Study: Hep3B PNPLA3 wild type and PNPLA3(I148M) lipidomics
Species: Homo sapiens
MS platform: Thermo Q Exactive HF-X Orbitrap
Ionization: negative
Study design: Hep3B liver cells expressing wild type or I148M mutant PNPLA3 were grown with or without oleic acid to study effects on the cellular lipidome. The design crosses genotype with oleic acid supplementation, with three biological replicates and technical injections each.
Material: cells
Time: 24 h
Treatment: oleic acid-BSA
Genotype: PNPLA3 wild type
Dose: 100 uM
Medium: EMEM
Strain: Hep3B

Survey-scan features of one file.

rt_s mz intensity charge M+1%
1260 442.8939 9.5e4 - -
1260 308.9160 6.5e4 - -
1260 280.8983 6.0e4 - -
1260 396.9675 5.3e4 - -
1260 214.3871 4.0e4 - -
1261 436.9493 9.6e4 - -
1261 457.3883 7.4e4 1 30
1261 546.9266 5.3e4 - -
1261 473.2824 4.9e4 - -
1261 453.9260 4.9e4 - -
1261 401.9252 4.9e4 - -
1261 556.8804 4.8e4 - -
1261 719.5860 4.7e4 - -
1261 392.9562 4.6e4 - -
1262 504.9364 2.9e5 - -
1262 588.8976 1.5e5 - -
1262 639.5934 1.2e5 - -
1262 609.5581 9.8e4 - -
1262 296.8930 8.5e4 - -
1262 234.9292 7.5e4 - -
1262 522.9146 7.3e4 - -
1262 582.8809 6.5e4 - -
1262 1011.8711 5.1e4 - -
1262 226.9110 4.5e4 - -
1262 578.8690 4.5e4 - -
1262 529.4708 4.0e4 - -
1263 583.5303 2.3e5 1 48
1263 813.5978 2.2e5 1 50
1263 611.5618 1.9e5 1 42
1263 958.8810 1.1e5 1 82
1263 859.5877 9.9e4 1 71
1263 510.8812 6.3e4 - -
1263 202.9391 6.2e4 - -
1263 566.9019 4.7e4 - -
1263 582.5306 4.7e4 - -
1263 714.6237 4.4e4 - -
1263 727.5998 4.3e4 - -
1263 469.9131 4.3e4 - -
1264 294.9502 3.5e5 - -
1264 274.9766 2.3e5 - -
1264 656.8852 1.9e5 - -
1264 735.5820 1.5e5 1 50
1264 500.4386 1.2e5 - -
1264 797.6025 1.1e5 - -
1264 513.4514 1.0e5 - -
1264 798.6064 9.3e4 - -
1264 762.6014 8.1e4 - -
1264 793.6292 7.9e4 1 55
1264 695.6546 7.3e4 - -
1264 710.6499 7.2e4 - -
1264 597.5458 5.8e4 - -
1264 572.9249 5.5e4 - -
1264 364.8797 5.2e4 - -
1264 604.8718 4.7e4 - -
1264 640.9115 4.5e4 - -
1265 248.9728 3.9e5 - -
1265 731.6229 1.0e5 - -
1265 702.5873 7.3e4 - -
1265 640.5952 7.1e4 - -
1265 715.6129 6.1e4 - -
1265 271.2281 5.3e4 - -
1265 241.9960 5.0e4 - -
1265 668.6268 4.9e4 - -
1265 674.9345 4.8e4 - -
1265 373.0487 4.8e4 - -
1267 932.8637 7.8e4 1 73
1267 947.7844 7.0e4 1 72
1268 336.9415 8.9e4 - -
1270 404.9290 1.1e5 - -
1270 225.0073 1.1e5 - -
1270 960.8955 7.4e4 1 75
1270 215.0046 6.2e4 - -
1270 299.0262 5.0e4 - -
1271 257.0518 4.9e4 - -
1271 285.9087 4.4e4 - -
1271 217.0002 4.1e4 - -
1272 983.8286 7.0e4 1 64
1272 921.7692 6.3e4 1 62
1272 402.8849 4.2e4 - -
1275 248.9844 7.0e4 - -
1275 214.3923 6.1e4 - -
1275 879.7664 6.0e4 - -
1276 359.0708 8.3e4 - -
1276 248.9886 6.0e4 - -
1277 332.9219 1.2e5 - -
1277 248.8917 1.1e5 - -
1277 248.9798 9.2e4 - -
1277 462.8800 4.2e4 - -
1277 488.8929 4.1e4 - -
1278 446.9057 1.6e5 - -
1278 374.9067 1.4e5 - -
1278 400.9091 1.3e5 - -
1278 308.9160 6.5e4 - -
1278 376.9038 5.1e4 - -
1278 464.9548 4.7e4 - -
1278 453.9260 4.6e4 - -
1278 243.9532 4.0e4 - -
1279 588.8977 1.7e5 - -
1279 401.9254 6.4e4 - -
1279 556.8808 4.7e4 - -
1280 514.8930 1.2e5 - -
1280 249.0364 9.5e4 - -
1280 280.8984 7.1e4 - -
1280 578.8691 6.4e4 - -
1280 582.8804 6.4e4 - -
1280 469.9131 4.5e4 - -
1281 606.9474 7.1e4 - -
1281 230.9313 6.6e4 - -
1281 624.8684 4.2e4 - -
1282 538.9597 1.1e5 - -
1282 674.9346 5.5e4 - -
1282 566.9014 4.2e4 - -
1282 460.9434 3.9e4 - -
1282 504.9364 2.8e5 - -
1282 297.0590 4.3e4 - -
1283 656.8853 2.0e5 - -
1283 510.8812 8.1e4 - -
1283 214.3887 6.5e4 - -
1283 715.6132 6.0e4 - -
1283 471.4041 4.9e4 - -
1284 604.8717 6.3e4 - -
1284 473.2826 5.4e4 - -
1285 556.5017 1.3e5 - -
1285 719.5863 5.9e4 - -
1285 724.8729 5.3e4 - -
1286 813.5980 3.1e5 1 49
1286 611.5622 1.9e5 - -
1286 639.5935 1.2e5 - -
1286 736.5852 9.4e4 - -
1286 572.9246 6.6e4 - -
1286 723.6863 6.3e4 - -
1286 364.8797 5.5e4 - -
1286 843.5931 5.4e4 - -
1286 844.5957 5.2e4 - -
1286 546.9265 4.6e4 - -
1286 206.9421 4.6e4 - -
1286 462.3226 4.1e4 - -
1287 737.5803 7.5e4 1 53
1287 839.6190 4.4e4 - -
1287 769.5711 4.2e4 - -
1287 672.8595 4.1e4 - -
1288 797.6027 1.9e5 1 50
1288 859.5877 1.4e5 1 63
1288 793.6296 1.0e5 1 44
1288 541.4639 4.2e4 - -
1289 735.5817 2.0e5 - -
1289 762.6010 1.1e5 1 51
1289 664.6700 5.0e4 - -
1289 295.9514 4.6e4 - -
1290 234.9292 8.9e4 - -
1290 410.9514 8.2e4 - -
1290 646.8568 5.6e4 - -
1291 296.8932 1.1e5 - -
1291 312.8880 4.1e4 - -
1291 506.9819 4.1e4 - -
1291 280.9665 4.0e4 - -
1292 248.8877 1.8e5 - -
1292 249.0360 1.3e5 - -
1292 362.9408 9.3e4 - -
1292 960.8963 6.0e4 - -
1293 985.8443 1.8e5 1 75
1294 266.9324 5.5e4 - -
1295 959.8282 1.5e5 1 57
1295 250.1080 9.8e4 - -
1295 247.8204 9.6e4 - -
1295 248.7129 5.1e4 - -
1295 429.1505 4.2e4 - -
1295 396.9677 4.0e4 - -
1296 250.9643 3.3e5 - -
1296 204.9700 1.6e5 - -
1296 317.9511 8.9e4 - -
1296 541.4839 8.5e4 1 48
1296 214.3883 7.6e4 - -
1296 368.8894 5.1e4 - -
1296 597.5465 4.6e4 - -
1296 297.1622 3.9e4 - -
1296 267.0099 1.8e5 - -
1296 348.9539 9.2e4 - -
1296 298.9573 5.1e4 - -
1296 317.9651 4.7e4 - -
1296 247.8124 4.2e4 - -
1296 250.1160 3.9e4 - -
1297 204.9399 1.0e5 - -
1297 640.5952 6.0e4 - -
1297 407.1687 5.5e4 - -
1297 265.9506 4.8e4 - -
1297 529.4718 4.3e4 - -
1297 514.4545 4.2e4 - -
1298 555.4987 3.0e5 - -
1298 536.8839 1.9e5 - -
1298 248.9798 1.1e5 - -
1298 430.0691 8.0e4 - -
1298 248.9361 7.8e4 - -
1298 668.6264 4.9e4 - -
1298 557.5033 4.0e4 - -
1298 657.4742 3.9e4 - -
1299 583.5306 2.3e5 1 41
1299 485.4199 1.1e5 1 34
1299 333.9381 8.8e4 - -
1299 273.9805 7.8e4 - -
